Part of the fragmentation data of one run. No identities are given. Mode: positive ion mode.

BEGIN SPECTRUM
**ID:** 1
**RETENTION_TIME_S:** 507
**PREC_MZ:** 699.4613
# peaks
81.0736 <14>
87.0495 <27>
89.0618 <13>
99.0849 <35>
117.0587 <23>
117.0946 <87>
133.0896 <37>
151.0877 <13>
157.1241 <20>
175.1335 <36>
177.1162 <13>
186.1257 <39>
197.1170 <13>
233.1765 <34>
255.1565 <13>
306.2785 <14>
331.2120 <13>
389.2521 <50>
397.2462 <14>
404.7389 <13>
435.2627 <16>
447.2606 <34>
505.2940 <30>
563.3446 <24>
563.3945 <15>
564.3342 <14>
621.3806 <16>
639.4154 <13>
670.4557 <41>
679.4254 <19>
696.7693 <17>
697.0813 <15>
697.4109 <29>
699.4595 <1000>
END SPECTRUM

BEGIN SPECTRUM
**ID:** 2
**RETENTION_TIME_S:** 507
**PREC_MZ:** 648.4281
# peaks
117.0955 <58>
131.0739 <36>
157.1227 <32>
175.1342 <82>
176.1390 <34>
186.1266 <30>
313.1978 <29>
345.1880 <31>
389.2517 <51>
447.2920 <61>
461.2716 <51>
505.3361 <46>
563.3814 <65>
565.3696 <32>
612.4161 <274>
612.9152 <207>
613.4227 <60>
613.9236 <32>
644.7437 <65>
645.0798 <224>
645.4128 <187>
645.7401 <82>
646.4671 <35>
648.4245 <1000>
END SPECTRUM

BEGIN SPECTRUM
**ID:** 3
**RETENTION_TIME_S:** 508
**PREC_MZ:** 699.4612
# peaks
87.0499 <18>
89.0647 <13>
99.0827 <17>
117.0585 <33>
117.0945 <57>
133.0893 <15>
157.1090 <11>
157.1254 <21>
175.0971 <10>
175.1359 <52>
177.1156 <11>
186.1258 <21>
233.1791 <20>
273.1727 <13>
313.1976 <18>
331.1732 <12>
389.2161 <38>
389.2472 <36>
390.2551 <10>
447.2603 <31>
447.2931 <35>
493.2987 <11>
505.3034 <32>
563.3438 <27>
621.3871 <25>
622.3885 <16>
670.4583 <42>
670.9566 <21>
671.4592 <10>
679.4227 <23>
680.4382 <13>
697.0919 <15>
697.4135 <21>
697.7604 <13>
699.4606 <1000>
END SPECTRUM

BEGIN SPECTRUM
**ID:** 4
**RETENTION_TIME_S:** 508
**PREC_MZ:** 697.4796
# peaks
89.0633 <158>
99.0851 <312>
115.0770 <178>
117.0590 <253>
117.0952 <1000>
133.0893 <209>
157.1072 <277>
157.1259 <525>
175.1360 <956>
177.1155 <194>
186.1079 <185>
215.1478 <159>
221.1430 <167>
233.1779 <337>
255.1566 <155>
291.2165 <196>
313.2005 <235>
331.1756 <163>
389.2160 <365>
389.2447 <407>
429.2811 <158>
447.2545 <295>
447.2880 <382>
505.3037 <620>
506.2993 <228>
507.3147 <166>
563.3451 <583>
621.3785 <423>
670.4592 <550>
670.9600 <283>
679.4286 <311>
689.7583 <165>
END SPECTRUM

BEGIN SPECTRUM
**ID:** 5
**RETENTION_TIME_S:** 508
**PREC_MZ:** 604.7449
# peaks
81.0364 <208>
99.0847 <245>
103.0448 <217>
115.0784 <239>
117.0938 <763>
144.0812 <387>
175.1381 <755>
177.1146 <227>
186.1259 <219>
233.1794 <599>
313.2049 <279>
331.2110 <375>
369.3534 <731>
370.3570 <211>
371.2391 <206>
389.2511 <1000>
404.2432 <354>
433.2494 <395>
437.2423 <383>
447.2901 <751>
448.2947 <225>
491.3062 <332>
495.2815 <312>
503.3152 <245>
505.3357 <548>
520.3275 <328>
549.3469 <312>
553.3264 <344>
563.3828 <362>
END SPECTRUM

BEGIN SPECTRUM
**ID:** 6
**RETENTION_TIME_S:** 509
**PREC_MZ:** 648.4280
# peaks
87.0493 <43>
117.0945 <96>
131.0745 <55>
133.0898 <78>
157.1070 <43>
157.1255 <66>
175.1341 <90>
177.1149 <44>
186.1280 <53>
331.2126 <82>
447.2893 <117>
470.2822 <50>
563.3781 <50>
577.3533 <39>
590.7318 <43>
612.4138 <308>
612.9148 <163>
613.4180 <169>
644.7476 <113>
645.0770 <411>
645.3029 <48>
645.4119 <420>
645.7466 <191>
646.0856 <115>
648.4288 <1000>
END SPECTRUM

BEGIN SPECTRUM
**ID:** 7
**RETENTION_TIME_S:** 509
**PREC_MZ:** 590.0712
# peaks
87.0464 <295>
89.0648 <300>
99.0836 <469>
108.0901 <297>
115.0773 <280>
117.0949 <745>
133.0900 <257>
144.0813 <236>
157.1255 <304>
175.1362 <1000>
177.1166 <278>
233.1755 <213>
255.1575 <373>
313.1957 <224>
331.2091 <217>
343.1670 <262>
371.2411 <365>
382.2291 <245>
389.2511 <498>
393.2127 <426>
411.2511 <291>
411.7530 <213>
447.2898 <506>
451.2534 <217>
505.3365 <502>
506.3391 <329>
563.3713 <399>
581.3117 <262>
587.5473 <443>
END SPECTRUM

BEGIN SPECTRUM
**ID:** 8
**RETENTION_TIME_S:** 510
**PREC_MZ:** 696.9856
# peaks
89.0646 <141>
99.0843 <238>
108.0900 <136>
115.0781 <317>
117.0588 <454>
117.0944 <1000>
133.0912 <204>
157.1261 <287>
175.1351 <551>
177.1189 <187>
186.1120 <145>
210.0436 <114>
233.1773 <380>
255.1581 <243>
313.2014 <170>
331.1781 <252>
331.2129 <245>
389.2187 <295>
389.2484 <485>
390.2632 <134>
447.2585 <485>
447.2983 <375>
448.2692 <153>
487.3291 <135>
505.2974 <377>
506.3030 <118>
563.3422 <413>
621.3768 <273>
670.4512 <401>
670.9605 <240>
671.4650 <136>
679.4318 <274>
693.4577 <210>
694.4800 <117>
END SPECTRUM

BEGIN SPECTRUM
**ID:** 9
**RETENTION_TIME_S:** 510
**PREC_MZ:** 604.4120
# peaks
87.0500 <214>
103.0439 <203>
117.0959 <939>
133.0884 <474>
144.0812 <299>
157.1262 <240>
175.1353 <857>
177.1168 <559>
233.1794 <435>
313.2002 <446>
331.2097 <476>
375.2259 <247>
389.2525 <1000>
433.2785 <195>
437.2398 <236>
447.2957 <866>
491.3039 <229>
491.8067 <286>
495.2739 <593>
505.3266 <279>
506.3402 <199>
520.8260 <262>
535.3164 <208>
553.3176 <396>
563.3807 <294>
564.3811 <201>
601.0383 <242>
601.3785 <262>
END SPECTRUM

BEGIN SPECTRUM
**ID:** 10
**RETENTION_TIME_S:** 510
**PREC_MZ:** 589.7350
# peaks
99.0844 <367>
117.0949 <981>
133.0906 <395>
157.1095 <339>
157.1292 <479>
166.0960 <314>
175.1353 <628>
177.1171 <429>
233.1788 <475>
313.2025 <542>
331.2114 <436>
371.2422 <608>
389.2543 <1000>
393.2074 <438>
440.2711 <470>
447.2953 <929>
448.2980 <335>
469.2858 <303>
505.3331 <610>
509.2887 <417>
527.8360 <266>
556.3509 <314>
563.3719 <507>
567.3419 <585>
568.3396 <268>
585.3729 <424>
586.3766 <250>
587.5489 <543>
END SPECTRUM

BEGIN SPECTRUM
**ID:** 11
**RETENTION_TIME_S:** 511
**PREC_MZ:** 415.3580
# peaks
123.0849 <35>
151.0788 <1000>
152.0835 <102>
177.0939 <59>
191.1094 <190>
192.1136 <33>
205.1250 <60>
END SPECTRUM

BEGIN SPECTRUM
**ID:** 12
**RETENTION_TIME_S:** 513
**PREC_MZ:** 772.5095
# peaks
87.0484 <28>
99.0834 <19>
108.0901 <13>
115.0797 <12>
117.0945 <68>
118.0976 <13>
147.0706 <18>
157.1060 <59>
157.1255 <27>
175.1361 <62>
176.1383 <13>
186.1267 <34>
205.1115 <18>
233.1763 <38>
255.1579 <13>
331.2121 <16>
361.1866 <21>
371.2393 <14>
389.2492 <26>
419.2245 <21>
447.2905 <36>
477.2651 <34>
505.3380 <32>
535.3134 <18>
563.3796 <20>
593.3467 <22>
594.3616 <16>
651.3917 <34>
652.3997 <13>
709.4315 <39>
710.4462 <12>
743.5040 <13>
767.4758 <31>
768.4789 <17>
769.4869 <14>
772.5090 <1000>
END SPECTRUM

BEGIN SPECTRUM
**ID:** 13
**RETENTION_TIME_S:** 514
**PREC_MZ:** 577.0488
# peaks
89.0652 <89>
99.0835 <91>
115.0794 <77>
117.0948 <175>
118.0958 <68>
133.0893 <105>
175.1341 <75>
313.2038 <90>
331.2077 <65>
349.1852 <90>
371.2429 <73>
387.2389 <56>
389.2489 <253>
445.2771 <72>
447.2870 <174>
465.2715 <57>
476.3117 <100>
505.3318 <200>
506.3344 <64>
523.3128 <70>
563.3726 <83>
575.3527 <70>
575.4067 <77>
577.0451 <1000>
END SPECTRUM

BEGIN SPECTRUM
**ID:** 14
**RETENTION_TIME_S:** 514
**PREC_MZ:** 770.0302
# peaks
87.0502 <190>
99.0848 <443>
103.0436 <144>
115.0791 <222>
117.0946 <1000>
133.0881 <160>
147.0694 <132>
157.1087 <485>
172.0932 <205>
175.1349 <851>
186.1268 <406>
233.1789 <312>
234.1806 <192>
244.1662 <168>
263.1548 <172>
291.2167 <316>
313.2047 <133>
331.2168 <152>
361.1868 <246>
371.2428 <182>
389.2552 <320>
419.2244 <285>
447.2945 <450>
477.2727 <304>
505.3320 <227>
535.3047 <244>
563.3742 <250>
593.3533 <432>
621.4191 <133>
651.3983 <306>
709.4331 <468>
710.4308 <200>
743.5084 <135>
766.5162 <157>
767.4718 <349>
768.4798 <199>
END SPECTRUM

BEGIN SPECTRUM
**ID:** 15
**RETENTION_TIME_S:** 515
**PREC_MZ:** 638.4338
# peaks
87.0488 <553>
89.0642 <469>
99.0844 <436>
115.0794 <438>
117.0949 <1000>
133.0882 <564>
151.0702 <167>
157.1259 <502>
175.1352 <455>
177.1165 <177>
233.1761 <325>
331.2117 <166>
349.1837 <187>
377.2119 <187>
389.2514 <326>
393.2099 <182>
405.2378 <166>
429.2824 <167>
447.2938 <390>
449.2667 <208>
493.2916 <192>
495.2417 <189>
505.3303 <187>
507.3211 <177>
521.3250 <166>
563.3697 <182>
565.3492 <208>
595.3658 <188>
623.3917 <248>
635.3980 <359>
635.7399 <236>
END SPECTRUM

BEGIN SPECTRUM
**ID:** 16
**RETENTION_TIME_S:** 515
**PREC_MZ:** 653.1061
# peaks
87.0480 <222>
89.0644 <287>
99.0848 <318>
103.0430 <331>
117.0947 <1000>
133.0886 <474>
144.0800 <331>
175.1344 <622>
177.1154 <462>
221.1441 <226>
233.1748 <548>
313.1988 <302>
331.2058 <283>
371.2293 <212>
389.2504 <513>
391.2371 <203>
435.2544 <220>
437.2394 <207>
447.2874 <431>
477.2994 <355>
505.3411 <306>
563.3742 <339>
595.4015 <448>
595.7320 <265>
621.4201 <228>
646.0562 <212>
649.7455 <273>
649.9269 <230>
650.0684 <222>
651.4100 <302>
END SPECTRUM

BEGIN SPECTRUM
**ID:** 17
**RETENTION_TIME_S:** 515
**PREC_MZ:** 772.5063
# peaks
87.0478 <16>
99.0846 <22>
115.0794 <24>
117.0955 <62>
133.0906 <12>
147.0681 <14>
157.1087 <31>
172.0947 <12>
175.1353 <48>
186.1268 <43>
205.1095 <16>
215.1479 <17>
233.1794 <59>
244.1681 <11>
291.2136 <16>
313.1952 <12>
361.1876 <18>
371.2437 <28>
389.2487 <36>
390.2513 <16>
419.2223 <30>
447.2931 <35>
448.2944 <16>
477.2680 <29>
503.3200 <13>
505.3378 <24>
535.3085 <26>
563.3736 <23>
593.3542 <32>
621.4261 <11>
651.3939 <27>
709.4326 <30>
767.4742 <41>
768.4828 <13>
769.4836 <13>
772.5060 <1000>
END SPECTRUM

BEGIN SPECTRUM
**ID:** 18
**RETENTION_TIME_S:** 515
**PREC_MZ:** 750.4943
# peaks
99.0834 <21>
103.0433 <31>
115.0811 <15>
117.0944 <83>
133.0891 <12>
157.1065 <24>
157.1243 <26>
161.0840 <12>
175.1353 <43>
186.1260 <36>
215.1468 <18>
233.1767 <35>
255.1574 <13>
291.2234 <12>
313.1975 <21>
331.2116 <13>
375.1985 <19>
389.2530 <42>
390.2543 <12>
433.2355 <20>
447.2928 <31>
491.2821 <31>
505.3322 <19>
549.3285 <28>
563.3718 <16>
607.3683 <37>
665.4073 <25>
679.4627 <12>
688.4492 <15>
723.4479 <30>
724.4517 <16>
747.4818 <97>
747.8179 <123>
748.1550 <97>
748.4857 <43>
750.4929 <1000>
END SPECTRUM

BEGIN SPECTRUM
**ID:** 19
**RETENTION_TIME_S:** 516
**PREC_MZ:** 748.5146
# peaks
87.0501 <176>
99.0848 <333>
103.0431 <377>
115.0786 <182>
117.0946 <1000>
133.0899 <203>
157.1057 <303>
157.1252 <362>
161.0849 <138>
175.1358 <879>
179.1013 <156>
186.1277 <377>
215.1663 <144>
233.1755 <506>
255.1556 <128>
313.1987 <234>
331.2079 <214>
371.2397 <141>
375.2023 <236>
389.2519 <393>
433.2416 <311>
447.2904 <370>
491.2807 <210>
505.3347 <414>
549.3198 <316>
563.3784 <215>
607.3618 <177>
665.4078 <354>
666.4133 <168>
723.4437 <464>
744.8486 <258>
745.0035 <130>
745.1786 <524>
745.5192 <267>
745.8444 <246>
746.4505 <167>
END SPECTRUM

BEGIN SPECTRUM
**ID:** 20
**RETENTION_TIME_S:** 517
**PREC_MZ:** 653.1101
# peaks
87.0477 <183>
89.0638 <150>
99.0854 <276>
108.0909 <221>
115.0798 <378>
117.0952 <1000>
133.0906 <375>
157.1264 <320>
166.0935 <181>
175.1380 <447>
177.1141 <186>
233.1766 <282>
313.2011 <268>
331.2155 <215>
371.2379 <149>
389.2553 <655>
419.2540 <254>
447.2919 <574>
448.2652 <203>
505.3351 <419>
506.3138 <169>
535.8294 <150>
563.3774 <288>
564.8543 <146>
583.3322 <240>
593.3766 <161>
621.4241 <345>
622.4158 <197>
641.3755 <294>
650.0935 <187>
650.4102 <204>
END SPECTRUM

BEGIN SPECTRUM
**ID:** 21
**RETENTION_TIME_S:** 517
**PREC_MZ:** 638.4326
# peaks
87.0481 <180>
89.0645 <250>
108.0906 <241>
117.0951 <1000>
133.0891 <638>
175.1353 <630>
177.1148 <355>
233.1778 <348>
313.1971 <307>
331.2097 <200>
371.2377 <260>
389.2460 <314>
390.2560 <311>
445.2831 <161>
447.2930 <482>
462.2756 <153>
491.3175 <174>
505.3308 <204>
506.3411 <171>
539.2996 <183>
542.3412 <168>
549.3699 <154>
563.3811 <207>
611.3344 <164>
621.4145 <290>
635.0763 <190>
635.3950 <351>
635.7553 <188>
636.4000 <156>
END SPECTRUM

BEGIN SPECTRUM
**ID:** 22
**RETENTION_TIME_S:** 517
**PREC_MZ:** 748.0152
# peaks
87.0473 <163>
99.0860 <348>
103.0439 <331>
108.0903 <198>
115.0791 <316>
117.0943 <936>
133.0874 <204>
157.1080 <362>
161.0839 <215>
175.1363 <1000>
186.1288 <448>
233.1770 <442>
291.2205 <185>
313.2011 <289>
317.1588 <171>
331.2127 <225>
375.2046 <264>
389.2478 <406>
433.2419 <209>
434.2530 <156>
447.2975 <466>
491.2832 <371>
505.3314 <239>
549.3171 <331>
563.3787 <292>
607.3671 <314>
621.4117 <168>
665.3993 <345>
688.1271 <216>
721.4812 <164>
723.4564 <296>
744.4937 <292>
744.8478 <664>
745.1766 <951>
745.5179 <692>
745.8502 <404>
END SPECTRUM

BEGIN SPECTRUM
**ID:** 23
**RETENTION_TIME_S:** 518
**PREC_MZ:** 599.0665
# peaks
87.0486 <186>
99.0838 <310>
103.0431 <208>
115.0785 <136>
117.0946 <583>
133.0889 <146>
157.1051 <123>
157.1257 <149>
175.1357 <167>
186.1234 <124>
313.1990 <262>
331.2109 <262>
363.1644 <160>
371.2430 <128>
389.2502 <295>
419.2675 <131>
421.2068 <245>
447.2989 <242>
448.2969 <117>
479.2530 <208>
483.2896 <137>
505.3350 <428>
506.3391 <118>
537.2870 <200>
561.3530 <155>
563.3797 <281>
581.3831 <135>
595.3418 <220>
595.7067 <165>
596.0594 <782>
596.3972 <1000>
596.7248 <653>
597.0547 <272>
597.3807 <123>
END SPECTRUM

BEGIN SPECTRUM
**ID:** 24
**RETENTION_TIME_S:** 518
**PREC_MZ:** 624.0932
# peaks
89.0639 <182>
99.0845 <163>
115.0811 <170>
117.0946 <305>
133.0905 <387>
157.1242 <133>
175.1366 <247>
177.1142 <189>
233.1787 <161>
313.2003 <188>
331.2069 <118>
387.2365 <105>
389.2517 <336>
390.2545 <160>
393.2155 <118>
437.2386 <142>
447.2973 <463>
491.3007 <127>
505.3338 <305>
506.3358 <105>
549.3401 <127>
553.3214 <121>
563.3669 <127>
567.3025 <121>
578.3672 <131>
611.3689 <203>
612.3641 <122>
621.4189 <263>
622.0317 <1000>
END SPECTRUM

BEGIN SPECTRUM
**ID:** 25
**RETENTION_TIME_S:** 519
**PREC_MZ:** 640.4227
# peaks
99.0846 <50>
103.0419 <36>
115.0809 <53>
117.0951 <182>
133.0902 <67>
144.0814 <37>
166.0956 <45>
175.1358 <112>
176.1422 <37>
177.1139 <65>
233.1777 <53>
313.2025 <44>
331.2146 <47>
371.2421 <58>
389.2514 <211>
397.2390 <54>
429.2879 <37>
445.2758 <39>
447.2958 <112>
481.2627 <50>
484.3010 <50>
505.3339 <117>
539.3003 <45>
542.3365 <63>
542.8408 <50>
563.3801 <54>
564.3827 <38>
597.3447 <48>
600.3803 <35>
621.4200 <79>
637.3928 <83>
638.4016 <41>
638.7401 <35>
640.4218 <1000>
END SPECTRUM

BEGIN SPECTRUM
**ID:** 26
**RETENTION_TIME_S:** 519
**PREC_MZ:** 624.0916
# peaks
87.0490 <181>
115.0789 <219>
117.0949 <511>
133.0902 <228>
144.0806 <171>
157.1244 <202>
175.1357 <352>
177.1153 <162>
233.1801 <168>
313.1964 <198>
331.2103 <186>
371.2387 <185>
389.2566 <467>
433.2689 <184>
437.2379 <197>
447.2935 <568>
448.2984 <156>
462.2813 <143>
491.3094 <151>
491.8037 <121>
495.2787 <198>
505.3322 <422>
549.3417 <125>
563.3776 <273>
578.3610 <211>
611.3503 <225>
621.4064 <274>
622.0300 <1000>
END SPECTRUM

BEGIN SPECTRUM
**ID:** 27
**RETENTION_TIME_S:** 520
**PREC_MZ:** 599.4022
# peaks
87.0478 <85>
99.0842 <125>
108.0901 <83>
115.0788 <79>
117.0949 <315>
133.0891 <190>
157.1255 <132>
175.1358 <116>
177.1128 <82>
233.1764 <128>
313.2009 <104>
331.2093 <142>
363.1681 <159>
371.2477 <96>
389.2529 <282>
393.2199 <71>
421.2111 <107>
429.2835 <77>
447.2934 <287>
454.2635 <82>
479.2545 <82>
505.3365 <223>
537.2908 <75>
541.3369 <77>
541.8361 <94>
563.3696 <159>
595.3317 <125>
596.0618 <608>
596.3939 <1000>
596.7281 <521>
597.0585 <420>
597.3926 <133>
END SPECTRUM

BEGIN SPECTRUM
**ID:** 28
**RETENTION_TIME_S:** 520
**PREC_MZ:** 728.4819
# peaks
99.0846 <26>
115.0778 <13>
117.0595 <17>
117.0953 <92>
133.0919 <22>
157.1072 <25>
157.1257 <29>
175.0982 <14>
175.1357 <54>
176.1374 <13>
177.1184 <18>
186.1265 <27>
233.1773 <26>
291.2195 <10>
306.2816 <27>
313.1959 <23>
331.2109 <17>
371.1989 <11>
389.2504 <38>
447.2613 <46>
447.2870 <46>
448.2900 <18>
505.3243 <32>
563.3398 <26>
564.3457 <18>
621.3770 <24>
622.3828 <21>
673.7821 <12>
679.4224 <39>
699.4822 <15>
699.9814 <18>
703.4584 <17>
703.7989 <35>
704.4611 <12>
728.4816 <1000>
END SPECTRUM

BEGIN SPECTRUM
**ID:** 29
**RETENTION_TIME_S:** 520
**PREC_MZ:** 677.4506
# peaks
87.0476 <35>
89.0653 <58>
99.0846 <46>
115.0756 <35>
117.0956 <187>
133.0907 <99>
157.1257 <87>
175.1363 <107>
233.1755 <81>
291.2264 <36>
331.2108 <52>
338.0913 <32>
371.2412 <39>
389.2486 <37>
391.2322 <33>
403.2301 <46>
429.2836 <34>
435.2554 <34>
447.2953 <42>
461.2788 <49>
505.3322 <67>
519.3196 <72>
563.3760 <60>
579.3433 <36>
619.4230 <38>
621.4164 <47>
641.4390 <200>
641.9402 <229>
642.4329 <77>
655.0868 <38>
674.1065 <152>
674.4442 <165>
674.7742 <86>
675.1111 <117>
675.4075 <45>
677.4470 <1000>
END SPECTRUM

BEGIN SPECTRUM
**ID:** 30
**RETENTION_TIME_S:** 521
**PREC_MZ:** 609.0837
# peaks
87.0492 <160>
89.0631 <383>
99.0848 <183>
115.0798 <232>
117.0945 <1000>
133.0897 <428>
157.1262 <278>
175.1355 <762>
177.1129 <216>
233.1777 <367>
313.1996 <217>
331.2107 <267>
371.2395 <207>
389.2512 <787>
393.2123 <343>
411.2484 <161>
429.2889 <168>
447.2899 <650>
451.2532 <221>
498.3115 <181>
505.3361 <660>
506.3352 <246>
509.2895 <191>
563.3739 <235>
564.3785 <200>
567.3412 <287>
605.7111 <207>
606.0635 <170>
END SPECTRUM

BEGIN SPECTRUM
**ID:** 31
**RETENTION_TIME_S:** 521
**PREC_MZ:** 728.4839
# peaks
81.0354 <15>
99.0831 <16>
101.1001 <13>
108.0898 <20>
115.0796 <22>
117.0581 <35>
117.0950 <65>
157.1082 <23>
157.1242 <33>
175.0995 <12>
175.1355 <50>
186.1266 <42>
197.1164 <10>
215.1498 <21>
233.1765 <34>
291.2184 <11>
306.2822 <18>
313.2010 <22>
331.2126 <25>
371.2405 <15>
389.2158 <25>
389.2501 <30>
447.2583 <31>
447.2929 <34>
505.3063 <35>
506.3234 <10>
563.3443 <32>
564.3770 <10>
621.4119 <30>
622.3912 <10>
679.4266 <27>
699.4731 <19>
699.9860 <10>
703.4568 <13>
703.7975 <17>
728.4819 <1000>
END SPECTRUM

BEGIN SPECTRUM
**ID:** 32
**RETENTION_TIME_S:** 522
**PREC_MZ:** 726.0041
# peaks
81.0373 <199>
99.0856 <315>
101.1002 <189>
108.0894 <319>
115.0781 <174>
117.0600 <232>
117.0957 <1000>
133.0904 <161>
137.1079 <180>
157.1052 <161>
157.1262 <397>
175.0990 <183>
175.1361 <872>
186.1246 <398>
215.1463 <240>
233.1780 <412>
255.1575 <207>
291.2187 <182>
313.1987 <334>
331.2106 <282>
389.2510 <517>
447.2593 <445>
447.2868 <430>
505.2964 <523>
506.3106 <222>
563.3381 <430>
563.3804 <336>
621.3840 <350>
679.4252 <487>
680.4268 <242>
699.4794 <425>
699.9711 <178>
703.7985 <183>
722.4844 <244>
723.4807 <182>
724.1249 <219>
END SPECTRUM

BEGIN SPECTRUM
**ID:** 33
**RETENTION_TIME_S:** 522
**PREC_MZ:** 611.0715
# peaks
87.0474 <64>
115.0795 <67>
117.0951 <208>
133.0893 <91>
157.1213 <41>
175.1359 <85>
233.1761 <45>
273.1668 <34>
313.2003 <55>
331.2106 <46>
371.2399 <43>
389.2518 <154>
390.2534 <35>
393.2117 <98>
411.2466 <45>
440.2744 <63>
447.2925 <171>
448.2982 <59>
469.2947 <74>
498.3095 <47>
505.3374 <98>
506.3374 <59>
509.2920 <44>
556.3499 <34>
563.3752 <108>
567.3492 <39>
609.0270 <60>
611.0698 <1000>
END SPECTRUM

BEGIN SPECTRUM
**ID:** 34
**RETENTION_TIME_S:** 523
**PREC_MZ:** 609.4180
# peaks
87.0470 <298>
89.0663 <248>
99.0844 <326>
117.0947 <819>
133.0896 <405>
144.0793 <279>
175.1357 <892>
186.1289 <248>
233.1777 <450>
313.1975 <436>
331.2104 <606>
389.2519 <1000>
393.2112 <776>
411.2491 <277>
447.2935 <655>
451.2523 <311>
469.2862 <276>
491.3226 <266>
498.3098 <231>
505.3365 <940>
509.2941 <373>
527.3349 <326>
563.3754 <411>
567.3309 <753>
568.3451 <245>
585.3772 <277>
606.0594 <245>
606.3962 <313>
END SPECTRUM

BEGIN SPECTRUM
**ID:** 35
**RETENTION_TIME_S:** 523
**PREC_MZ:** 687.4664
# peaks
87.0479 <389>
89.0640 <443>
99.0852 <357>
115.0804 <249>
117.0947 <1000>
133.0890 <606>
144.0800 <298>
157.1261 <240>
166.0948 <208>
175.1350 <667>
177.1160 <660>
188.1075 <275>
210.0488 <246>
233.1771 <269>
291.2196 <217>
389.2533 <351>
391.2276 <241>
393.2074 <195>
447.2980 <365>
449.2662 <197>
463.2883 <197>
507.3139 <241>
535.3294 <211>
579.3750 <194>
581.3620 <235>
621.4218 <206>
629.4190 <472>
629.7538 <379>
653.4076 <194>
667.4240 <195>
669.4110 <246>
679.4628 <264>
681.4221 <231>
683.4128 <194>
684.4374 <377>
END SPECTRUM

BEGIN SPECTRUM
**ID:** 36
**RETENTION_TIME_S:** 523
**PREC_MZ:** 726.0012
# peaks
87.0491 <398>
99.0853 <306>
108.0887 <192>
115.0777 <294>
117.0580 <418>
117.0939 <1000>
133.0881 <166>
157.1050 <244>
157.1257 <295>
175.0995 <217>
175.1357 <729>
186.1267 <212>
233.1786 <482>
306.2762 <235>
313.1980 <252>
331.2106 <340>
389.2186 <329>
447.2569 <340>
447.2921 <360>
505.2964 <191>
505.3257 <227>
563.3377 <241>
563.3778 <203>
621.3726 <277>
621.4133 <311>
622.3835 <264>
679.4265 <438>
699.4699 <386>
699.9721 <283>
703.7898 <211>
721.9947 <168>
722.4907 <785>
722.7941 <212>
722.9894 <177>
723.1058 <179>
723.4692 <225>
END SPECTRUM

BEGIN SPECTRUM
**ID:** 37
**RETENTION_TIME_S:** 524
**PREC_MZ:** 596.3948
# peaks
87.0475 <41>
99.0831 <35>
115.0799 <40>
117.0951 <94>
133.0902 <38>
144.0807 <35>
175.1364 <95>
215.1467 <36>
313.2025 <81>
331.2039 <71>
349.1846 <72>
371.2348 <36>
389.2534 <137>
390.2506 <34>
407.2259 <60>
418.2580 <44>
447.2908 <163>
448.3008 <51>
476.2991 <53>
476.7997 <35>
503.3184 <35>
505.3341 <93>
506.3378 <41>
523.3190 <34>
563.3752 <89>
581.3564 <74>
593.3747 <67>
593.7107 <33>
594.0493 <39>
594.3674 <54>
596.3920 <1000>
END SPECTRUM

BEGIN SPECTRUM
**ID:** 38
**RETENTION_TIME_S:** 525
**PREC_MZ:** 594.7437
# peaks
89.0648 <293>
117.0951 <709>
133.0902 <422>
175.1376 <536>
233.1785 <228>
255.1596 <266>
313.1957 <473>
331.2097 <439>
349.1857 <861>
360.7149 <236>
371.2492 <277>
389.2531 <1000>
390.2540 <284>
407.2237 <261>
418.2558 <363>
447.2906 <940>
448.2964 <208>
465.2749 <236>
476.2968 <383>
476.7989 <215>
505.3286 <631>
523.3093 <208>
563.3772 <781>
581.3508 <457>
591.3815 <210>
591.8664 <256>
592.1260 <242>
592.3836 <353>
END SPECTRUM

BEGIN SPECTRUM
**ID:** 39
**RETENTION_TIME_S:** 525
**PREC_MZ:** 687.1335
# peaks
87.0490 <162>
89.0633 <246>
99.0856 <200>
115.0798 <197>
117.0946 <1000>
133.0903 <472>
157.1236 <282>
166.0933 <200>
175.1344 <549>
177.1177 <221>
179.1299 <138>
186.1276 <162>
233.1769 <255>
255.1572 <177>
389.2568 <255>
447.2888 <292>
505.3362 <285>
563.3718 <177>
593.3849 <138>
597.3419 <177>
621.4319 <154>
629.4155 <305>
629.7545 <333>
630.0871 <156>
637.4121 <162>
669.4387 <143>
683.4250 <213>
684.1100 <260>
684.1916 <225>
684.4237 <239>
685.4376 <204>
END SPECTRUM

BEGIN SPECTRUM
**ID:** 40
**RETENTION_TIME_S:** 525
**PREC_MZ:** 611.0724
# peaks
87.0491 <97>
89.0638 <44>
99.0853 <45>
103.0441 <44>
117.0950 <199>
133.0902 <44>
157.1269 <45>
175.1360 <103>
186.1271 <45>
313.1996 <49>
331.2123 <101>
371.2388 <61>
382.2199 <54>
389.2174 <51>
389.2542 <111>
393.2090 <75>
447.2956 <130>
451.2510 <44>
469.2920 <77>
505.3361 <100>
509.2890 <44>
556.3576 <43>
563.3756 <97>
567.3328 <85>
608.3878 <57>
609.0309 <140>
609.3608 <171>
611.0699 <1000>
END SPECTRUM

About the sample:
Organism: Mus musculus
Instrument: impact
Time: day 0 post-infection
Latitude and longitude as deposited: 32.84 N, 117.26 W
Material: feces
Method: LC-MS C18 positive ESI, maXis Impact
Treatment: uninfected control
Health: healthy
Extract: 50% methanol
Infection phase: pre
Keywords: Chagas, fecal, Trypanosoma cruzi
